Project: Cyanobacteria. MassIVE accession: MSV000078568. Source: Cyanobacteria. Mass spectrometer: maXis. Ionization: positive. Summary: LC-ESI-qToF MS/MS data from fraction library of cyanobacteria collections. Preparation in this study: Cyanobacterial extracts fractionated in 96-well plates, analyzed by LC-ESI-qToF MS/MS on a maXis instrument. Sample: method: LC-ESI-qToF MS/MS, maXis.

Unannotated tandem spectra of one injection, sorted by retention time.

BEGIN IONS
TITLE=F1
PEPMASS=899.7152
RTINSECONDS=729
159.040 350
227.059 503
431.116 347
693.172 298
825.931 537
826.926 429
831.998 999
833.004 324
885.984 723
886.982 336
END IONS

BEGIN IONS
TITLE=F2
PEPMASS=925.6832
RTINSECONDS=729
159.043 456
227.064 999
263.252 503
432.126 488
448.120 551
655.609 511
912.973 519
922.001 637
922.998 637
924.145 535
END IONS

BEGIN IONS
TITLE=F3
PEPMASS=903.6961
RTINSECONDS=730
159.039 251
227.060 999
499.145 251
567.170 282
635.180 366
831.989 282
832.998 526
834.004 231
885.983 685
886.981 301
END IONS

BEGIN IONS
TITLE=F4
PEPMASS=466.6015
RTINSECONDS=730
227.057 936
239.265 936
243.052 915
276.840 978
341.364 874
383.969 874
423.095 915
431.134 936
455.152 999
464.732 915
END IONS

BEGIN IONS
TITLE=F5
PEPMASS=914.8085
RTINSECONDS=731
227.061 386
333.261 350
351.274 357
363.107 267
503.483 220
559.506 225
591.546 999
592.550 476
677.624 282
846.022 220
END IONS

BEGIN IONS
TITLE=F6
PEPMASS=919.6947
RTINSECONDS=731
227.062 245
503.487 211
504.490 203
531.492 373
591.545 887
592.552 361
593.553 185
677.625 264
858.032 230
918.075 999
END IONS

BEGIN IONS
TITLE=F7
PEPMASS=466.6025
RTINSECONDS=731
217.191 694
227.057 999
264.028 694
301.316 593
314.332 813
363.094 626
463.729 728
464.986 779
END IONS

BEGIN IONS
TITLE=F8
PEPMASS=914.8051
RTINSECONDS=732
351.275 462
476.485 244
503.486 549
591.544 999
592.554 249
659.601 259
677.620 671
858.026 343
875.984 326
913.070 256
END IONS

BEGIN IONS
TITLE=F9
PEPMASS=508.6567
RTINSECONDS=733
192.232 829
227.058 880
318.962 779
406.300 863
420.768 677
434.961 711
472.038 914
503.466 677
506.570 745
506.808 999
END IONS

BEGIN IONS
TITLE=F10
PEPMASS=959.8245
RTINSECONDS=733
91.022 808
201.191 999
227.059 896
263.207 794
293.311 837
294.243 823
363.100 940
378.457 764
431.114 940
847.955 778
END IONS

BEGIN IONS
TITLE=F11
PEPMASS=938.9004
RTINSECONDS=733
227.061 999
363.102 223
374.339 270
499.137 230
503.487 338
537.487 282
699.622 354
771.216 298
771.256 245
936.996 248
END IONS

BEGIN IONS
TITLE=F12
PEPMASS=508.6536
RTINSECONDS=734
159.038 696
227.059 999
249.264 657
285.997 578
306.121 591
316.946 683
363.383 618
371.343 565
439.357 618
465.741 565
END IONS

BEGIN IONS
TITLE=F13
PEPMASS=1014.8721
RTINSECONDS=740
73.078 333
227.056 357
331.279 348
349.291 999
363.105 439
842.976 429
944.175 343
953.187 333
955.144 478
1013.199 893
END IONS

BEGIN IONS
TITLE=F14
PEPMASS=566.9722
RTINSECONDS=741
159.040 175
227.060 999
295.080 231
363.101 730
364.106 63
431.124 529
432.118 95
499.139 62
522.815 58
564.893 85
END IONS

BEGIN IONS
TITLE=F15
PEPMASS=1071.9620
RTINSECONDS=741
119.946 385
227.058 520
293.104 500
363.102 999
431.116 621
693.174 513
839.244 432
907.272 378
1069.269 655
1070.271 419
END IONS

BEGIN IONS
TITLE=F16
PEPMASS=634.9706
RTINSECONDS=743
159.039 259
227.060 924
295.080 225
363.102 916
364.101 97
431.123 999
483.755 72
499.140 220
567.172 73
600.657 77
END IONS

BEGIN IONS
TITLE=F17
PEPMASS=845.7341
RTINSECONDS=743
159.039 380
205.181 302
233.193 419
279.220 999
297.237 565
673.788 370
785.973 375
786.966 336
844.043 312
844.090 312
END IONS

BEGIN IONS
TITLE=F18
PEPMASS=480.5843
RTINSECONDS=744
161.194 717
186.898 773
262.058 698
280.186 868
321.977 999
349.720 792
360.096 660
368.661 679
413.482 849
421.046 698
END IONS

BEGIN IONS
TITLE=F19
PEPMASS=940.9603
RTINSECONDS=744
227.060 999
363.095 413
431.132 245
466.763 317
503.488 228
635.177 232
703.200 218
771.224 597
803.167 297
881.107 235
END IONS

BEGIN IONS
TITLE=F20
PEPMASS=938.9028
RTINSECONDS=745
227.059 999
363.106 816
431.117 648
567.155 427
613.543 465
635.180 541
699.612 694
703.201 473
831.984 618
936.995 420
END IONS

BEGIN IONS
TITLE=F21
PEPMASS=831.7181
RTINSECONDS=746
159.033 265
227.057 999
285.236 285
379.407 204
391.467 350
607.632 238
608.642 228
719.816 812
720.827 571
721.828 272
END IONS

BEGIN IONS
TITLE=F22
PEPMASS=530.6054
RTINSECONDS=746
55.008 152
157.175 152
227.059 999
235.239 176
363.098 328
367.092 152
431.123 256
495.569 145
497.574 145
528.810 232
END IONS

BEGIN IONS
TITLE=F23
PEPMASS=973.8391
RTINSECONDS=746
227.060 999
363.101 415
494.800 842
495.804 174
567.164 258
703.203 179
771.229 241
839.239 209
914.120 185
972.199 181
END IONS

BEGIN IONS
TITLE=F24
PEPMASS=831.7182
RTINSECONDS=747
227.059 999
267.214 267
391.473 219
421.089 190
431.116 224
607.626 219
719.816 824
720.818 654
721.829 236
773.965 250
END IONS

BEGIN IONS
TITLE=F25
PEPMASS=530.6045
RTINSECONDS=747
91.029 173
159.041 552
227.059 999
276.936 194
409.053 206
467.194 173
482.774 202
523.357 181
527.825 219
528.797 190
END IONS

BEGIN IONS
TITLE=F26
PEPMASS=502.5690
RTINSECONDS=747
211.091 381
227.063 428
295.073 262
298.128 268
363.098 268
363.147 262
364.108 363
391.085 268
459.234 274
500.752 999
END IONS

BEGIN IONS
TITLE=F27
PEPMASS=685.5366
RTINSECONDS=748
159.043 325
227.061 999
263.246 299
295.087 598
363.098 356
464.522 318
481.235 325
481.541 293
618.165 293
683.963 369
END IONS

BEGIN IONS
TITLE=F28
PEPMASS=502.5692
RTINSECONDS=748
184.979 352
216.821 344
227.060 999
228.067 377
229.069 401
233.009 368
333.316 393
433.232 377
467.027 409
500.756 859
END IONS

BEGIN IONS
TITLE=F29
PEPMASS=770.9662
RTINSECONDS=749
159.038 287
227.058 999
228.060 189
263.250 142
363.098 224
431.120 458
499.140 537
567.161 356
635.185 200
704.950 160
END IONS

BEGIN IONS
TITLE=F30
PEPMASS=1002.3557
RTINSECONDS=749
227.059 234
363.096 270
494.804 999
495.805 420
522.849 146
523.851 126
839.252 156
840.250 130
865.164 130
933.118 124
END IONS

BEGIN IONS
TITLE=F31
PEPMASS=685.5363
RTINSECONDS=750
159.039 999
201.047 592
227.060 920
231.038 565
326.236 513
429.293 552
448.131 670
533.375 565
683.766 592
683.979 697
END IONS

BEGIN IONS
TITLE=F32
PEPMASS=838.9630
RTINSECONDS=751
158.986 187
226.983 999
294.984 105
362.980 210
430.982 127
498.984 150
566.974 345
634.972 161
702.971 222
770.966 139
END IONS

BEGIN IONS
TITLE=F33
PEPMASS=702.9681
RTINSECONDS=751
83.971 71
158.986 486
226.983 999
294.981 131
362.980 320
430.975 659
431.975 87
498.971 122
566.969 180
669.565 79
END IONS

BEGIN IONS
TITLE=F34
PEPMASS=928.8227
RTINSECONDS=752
158.985 236
226.986 267
323.154 625
324.154 199
759.622 192
868.797 228
871.755 176
872.762 325
926.814 372
928.822 999
END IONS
